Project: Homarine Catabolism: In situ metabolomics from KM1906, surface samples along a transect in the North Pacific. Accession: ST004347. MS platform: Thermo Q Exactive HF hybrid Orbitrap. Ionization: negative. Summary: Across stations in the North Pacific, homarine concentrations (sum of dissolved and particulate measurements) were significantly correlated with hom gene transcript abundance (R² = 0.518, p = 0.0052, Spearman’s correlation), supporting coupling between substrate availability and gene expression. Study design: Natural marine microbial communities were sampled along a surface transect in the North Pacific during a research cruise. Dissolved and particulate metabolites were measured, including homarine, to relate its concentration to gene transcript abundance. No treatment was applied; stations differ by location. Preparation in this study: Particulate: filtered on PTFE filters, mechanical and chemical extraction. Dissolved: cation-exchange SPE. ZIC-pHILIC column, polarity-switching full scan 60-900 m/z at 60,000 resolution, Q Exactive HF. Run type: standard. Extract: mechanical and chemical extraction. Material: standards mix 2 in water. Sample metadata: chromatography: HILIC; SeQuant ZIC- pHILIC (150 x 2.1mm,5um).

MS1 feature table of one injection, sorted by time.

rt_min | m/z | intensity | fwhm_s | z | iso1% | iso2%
19.28 | 84.019 | 6.2e4 | 7 | - | - | -
19.28 | 135.035 | 5.6e4 | 16 | - | - | -
19.28 | 107.049 | 4.8e4 | 7 | - | - | -
19.29 | 146.024 | 6.0e4 | 5 | - | - | -
19.29 | 238.949 | 4.9e4 | 15 | - | - | -
19.29 | 123.915 | 3.5e4 | 7 | - | - | -
19.29 | 134.985 | 3.5e4 | 6 | - | - | -
19.31 | 111.019 | 9.3e4 | 24 | - | - | -
19.31 | 119.024 | 7.6e4 | 23 | - | - | -
19.31 | 166.061 | 5.9e4 | 11 | - | - | -
19.32 | 174.974 | 7.6e4 | 103 | - | - | -
19.32 | 109.941 | 6.8e4 | 4 | - | - | -
19.32 | 118.941 | 6.4e4 | 10 | - | - | -
19.34 | 91.021 | 2.4e5 | 207 | - | - | -
19.34 | 172.007 | 4.3e4 | 7 | - | - | -
19.35 | 61.001 | 2.2e5 | 35 | - | - | -
19.35 | 61.037 | 4.4e4 | 7 | - | - | -
19.37 | 114.985 | 4.3e4 | 5 | - | - | -
19.38 | 227.010 | 8.0e4 | 19 | - | - | -
19.40 | 200.986 | 4.8e4 | 16 | - | - | -
19.40 | 143.071 | 4.2e4 | 23 | - | - | -
19.43 | 325.185 | 6.3e4 | 20 | - | - | -
19.43 | 134.984 | 5.4e4 | 18 | - | - | -
19.43 | 264.943 | 5.0e4 | 8 | - | - | -
19.44 | 134.985 | 5.3e4 | 28 | - | - | -
19.44 | 258.922 | 5.1e4 | 8 | - | - | -
19.46 | 92.024 | 2.5e5 | 5 | - | - | -
19.46 | 148.051 | 2.5e5 | 10 | - | - | -
19.46 | 211.912 | 2.2e5 | 5 | - | - | -
19.46 | 212.235 | 1.9e5 | 5 | - | - | -
19.46 | 162.067 | 7.8e4 | 7 | - | - | -
19.46 | 146.035 | 6.0e4 | 6 | - | - | -
19.46 | 123.915 | 4.5e4 | 7 | - | - | -
19.47 | 61.017 | 3.7e5 | 5 | - | - | -
19.47 | 136.051 | 2.6e5 | 5 | - | - | -
19.47 | 160.051 | 8.8e4 | 21 | - | - | -
19.47 | 141.965 | 6.5e4 | 34 | - | - | -
19.47 | 71.013 | 4.7e4 | 13 | - | - | -
19.53 | 235.122 | 4.9e4 | 9 | - | - | -
19.56 | 82.029 | 3.0e5 | 4 | - | - | -
19.56 | 66.009 | 2.1e5 | 5 | - | - | -
19.56 | 111.019 | 7.3e4 | 8 | - | - | -
19.56 | 118.941 | 3.9e4 | 8 | - | - | -
19.59 | 212.241 | 1.0e5 | 7 | - | - | -
19.59 | 138.913 | 6.1e4 | 38 | - | - | -
19.61 | 116.949 | 6.6e4 | 21 | - | - | -
19.61 | 206.163 | 5.2e4 | 10 | - | - | -
19.62 | 172.007 | 4.9e4 | 5 | - | - | -
19.62 | 249.971 | 4.5e4 | 8 | - | - | -
19.64 | 61.001 | 2.1e5 | 13 | - | - | -
19.64 | 230.967 | 6.1e4 | 10 | - | - | -
19.66 | 144.056 | 5.7e4 | 5 | - | - | -
19.66 | 146.024 | 4.9e4 | 14 | - | - | -
19.69 | 202.073 | 5.4e4 | 5 | - | - | -
19.72 | 214.934 | 7.3e4 | 35 | - | - | -
19.73 | 141.966 | 6.3e4 | 16 | - | - | -
19.73 | 123.920 | 5.1e4 | 11 | - | - | -
19.75 | 121.028 | 2.5e5 | 324 | - | - | -
19.75 | 100.985 | 2.2e5 | 58 | - | - | -
19.75 | 212.241 | 1.5e5 | 16 | - | - | -
19.76 | 93.019 | 2.4e5 | 5 | - | - | -
19.76 | 212.132 | 1.2e5 | 62 | - | - | -
19.76 | 227.016 | 1.1e5 | 6 | - | - | -
19.76 | 68.024 | 1.1e5 | 9 | - | - | -
19.78 | 157.007 | 1.8e5 | 7 | - | - | -
19.78 | 211.278 | 1.3e5 | 39 | - | - | -
19.78 | 148.112 | 1.2e5 | 40 | - | - | -
19.79 | 122.035 | 3.7e5 | 17 | - | - | -
19.79 | 107.024 | 2.6e5 | 10 | - | - | -
19.79 | 91.021 | 2.5e5 | 32 | - | - | -
19.79 | 112.014 | 9.0e4 | 15 | - | - | -
19.79 | 127.050 | 6.9e4 | 9 | - | - | -
19.79 | 110.024 | 6.4e4 | 5 | - | - | -
19.79 | 182.028 | 5.1e4 | 6 | - | - | -
19.79 | 119.035 | 5.0e4 | 7 | - | - | -
19.81 | 95.024 | 2.8e5 | 19 | - | - | -
19.81 | 133.051 | 2.5e5 | 24 | - | - | -
19.81 | 81.045 | 2.4e5 | 13 | - | - | -
19.81 | 189.078 | 2.4e5 | 6 | - | - | -
19.81 | 123.055 | 2.3e5 | 23 | - | - | -
19.81 | 82.040 | 2.0e5 | 19 | - | - | -
19.81 | 186.078 | 2.0e5 | 8 | - | - | -
19.81 | 160.051 | 1.9e5 | 16 | - | - | -
19.81 | 172.062 | 1.4e5 | 7 | - | - | -
19.81 | 173.046 | 1.4e5 | 29 | - | - | -
19.81 | 120.019 | 8.1e4 | 23 | - | - | -
19.81 | 107.037 | 7.4e4 | 14 | - | - | -
19.81 | 108.056 | 6.6e4 | 25 | - | - | -
19.82 | 325.185 | 7.0e4 | 9 | - | - | -
19.82 | 80.011 | 6.9e4 | 24 | - | - | -
19.82 | 96.019 | 6.7e4 | 6 | - | - | -
19.84 | 162.067 | 1.7e5 | 11 | - | - | -
19.84 | 144.056 | 1.5e5 | 12 | - | - | -
19.84 | 149.046 | 1.4e5 | 15 | - | - | -
19.84 | 119.024 | 1.4e5 | 32 | - | - | -
19.84 | 190.073 | 1.2e5 | 12 | - | - | -
19.84 | 146.072 | 9.7e4 | 27 | - | - | -
19.84 | 135.035 | 9.6e4 | 21 | - | - | -
19.84 | 84.019 | 8.9e4 | 25 | - | - | -
19.84 | 100.039 | 6.9e4 | 5 | - | - | -
19.85 | 121.051 | 3.6e5 | 25 | - | - | -
19.85 | 120.056 | 3.4e5 | 25 | - | - | -
19.85 | 130.040 | 2.8e5 | 7 | - | - | -
19.85 | 108.019 | 2.3e5 | 8 | - | - | -
19.85 | 65.997 | 1.8e5 | 8 | - | - | -
19.85 | 125.035 | 1.7e5 | 15 | - | - | -
19.85 | 113.035 | 1.0e5 | 11 | - | - | -
19.87 | 112.998 | 1.5e5 | 17 | - | - | -
19.87 | 93.019 | 1.5e5 | 4 | - | - | -
19.87 | 198.078 | 1.2e5 | 31 | - | - | -
19.88 | 141.000 | 3.4e5 | 51 | - | - | -
19.88 | 137.940 | 1.7e5 | 84 | - | - | -
19.88 | 212.017 | 1.5e5 | 32 | - | - | -
19.88 | 138.914 | 7.8e4 | 20 | - | - | -
19.90 | 227.015 | 1.3e5 | 62 | - | - | -
19.90 | 157.011 | 1.1e5 | 25 | - | - | -
19.90 | 188.954 | 6.3e4 | 24 | - | - | -
19.91 | 93.020 | 1.5e5 | 7 | - | - | -
19.91 | 211.063 | 7.4e4 | 14 | - | - | -
19.93 | 136.051 | 3.7e5 | 15 | - | - | -
19.93 | 134.035 | 3.7e5 | 20 | - | - | -
19.93 | 163.062 | 3.7e5 | 30 | - | - | -
19.93 | 66.009 | 3.1e5 | 5 | - | - | -
19.93 | 212.235 | 3.0e5 | 14 | - | - | -
19.93 | 150.066 | 2.3e5 | 22 | - | - | -
19.93 | 175.062 | 2.3e5 | 16 | - | - | -
19.93 | 110.035 | 1.8e5 | 16 | - | - | -
19.93 | 138.066 | 1.6e5 | 12 | - | - | -
19.93 | 166.061 | 1.2e5 | 13 | - | - | -
19.93 | 173.083 | 1.2e5 | 28 | - | - | -
19.93 | 116.024 | 1.1e5 | 15 | - | - | -
19.93 | 152.046 | 1.1e5 | 30 | - | - | -
19.93 | 139.050 | 1.1e5 | 8 | - | - | -
19.93 | 238.892 | 1.0e5 | 7 | - | - | -
19.94 | 121.040 | 1.9e5 | 15 | - | - | -
19.94 | 140.046 | 1.0e5 | 14 | - | - | -
19.94 | 161.046 | 1.0e5 | 22 | - | - | -
19.94 | 67.029 | 9.5e4 | 18 | - | - | -
19.94 | 63.961 | 7.7e4 | 20 | - | - | -
19.94 | 71.013 | 6.6e4 | 9 | - | - | -
19.96 | 87.044 | 2.7e5 | 350 | - | - | -
19.96 | 180.958 | 7.9e4 | 6 | - | - | -
19.97 | 201.078 | 8.5e4 | 23 | - | - | -
19.97 | 184.062 | 7.3e4 | 11 | - | - | -
19.97 | 123.921 | 4.7e4 | 5 | - | - | -
20.00 | 214.934 | 7.1e4 | 13 | - | - | -
20.00 | 143.071 | 4.9e4 | 13 | - | - | -
20.02 | 61.001 | 2.3e5 | 86 | - | - | -
20.02 | 173.977 | 7.8e4 | 46 | - | - | -
20.02 | 146.024 | 6.9e4 | 7 | - | - | -
20.02 | 164.082 | 5.0e4 | 5 | - | - | -
20.03 | 133.040 | 1.0e5 | 27 | - | - | -
20.03 | 142.040 | 7.3e4 | 6 | - | - | -
20.03 | 61.036 | 6.0e4 | 10 | - | - | -
20.05 | 171.067 | 2.7e5 | 28 | - | - | -
20.06 | 177.078 | 1.5e5 | 30 | - | - | -
20.06 | 216.089 | 1.0e5 | 11 | - | - | -
20.06 | 210.079 | 6.7e4 | 7 | - | - | -
20.08 | 115.003 | 6.5e4 | 14 | - | - | -
20.08 | 158.016 | 5.1e4 | 8 | - | - | -
20.09 | 61.001 | 1.3e5 | 6 | - | - | -
20.09 | 263.912 | 7.7e4 | 23 | - | - | -
20.09 | 116.949 | 7.4e4 | 49 | - | - | -
20.09 | 194.970 | 5.2e4 | 6 | - | - | -
20.09 | 215.083 | 4.8e4 | 5 | - | - | -
20.12 | 122.035 | 3.6e5 | 12 | - | - | -
20.12 | 66.009 | 2.2e5 | 9 | - | - | -
20.12 | 164.046 | 1.1e5 | 23 | - | - | -
20.12 | 89.013 | 8.9e4 | 19 | - | - | -
20.12 | 166.061 | 7.9e4 | 7 | - | - | -
20.12 | 133.059 | 6.1e4 | 6 | - | - | -
20.12 | 110.024 | 6.0e4 | 7 | - | - | -
20.12 | 140.046 | 5.8e4 | 6 | - | - | -
20.12 | 119.060 | 5.5e4 | 14 | - | - | -
20.14 | 124.051 | 2.3e5 | 5 | - | - | -
20.14 | 74.024 | 1.2e5 | 39 | - | - | -
20.14 | 180.958 | 8.0e4 | 57 | - | - | -
20.15 | 272.925 | 9.1e4 | 57 | - | - | -
20.15 | 151.039 | 6.3e4 | 11 | - | - | -
20.17 | 100.039 | 6.8e4 | 9 | - | - | -
20.17 | 78.918 | 6.4e4 | 7 | - | - | -
20.17 | 96.056 | 5.8e4 | 17 | - | - | -
20.17 | 272.884 | 5.3e4 | 6 | - | - | -
20.20 | 195.906 | 9.3e4 | 130 | - | - | -
20.20 | 102.027 | 5.9e4 | 20 | - | - | -
20.20 | 203.936 | 5.4e4 | 5 | - | - | -
20.20 | 115.003 | 4.9e4 | 9 | - | - | -
20.26 | 258.944 | 5.0e4 | 16 | - | - | -
20.26 | 158.975 | 4.4e4 | 9 | - | - | -
20.27 | 156.000 | 1.7e5 | 24 | - | - | -
20.27 | 94.963 | 1.5e5 | 10 | - | - | -
20.29 | 123.946 | 4.9e4 | 11 | - | - | -
20.30 | 117.928 | 7.1e4 | 9 | - | - | -
20.30 | 191.057 | 5.3e4 | 5 | - | - | -
20.30 | 143.070 | 5.3e4 | 7 | - | - | -
20.32 | 157.011 | 9.3e4 | 8 | - | - | -
20.32 | 283.630 | 6.6e4 | 12 | - | - | -
20.32 | 72.992 | 5.6e4 | 10 | - | - | -
20.32 | 257.948 | 5.4e4 | 7 | - | - | -
20.32 | 172.007 | 5.4e4 | 8 | - | - | -
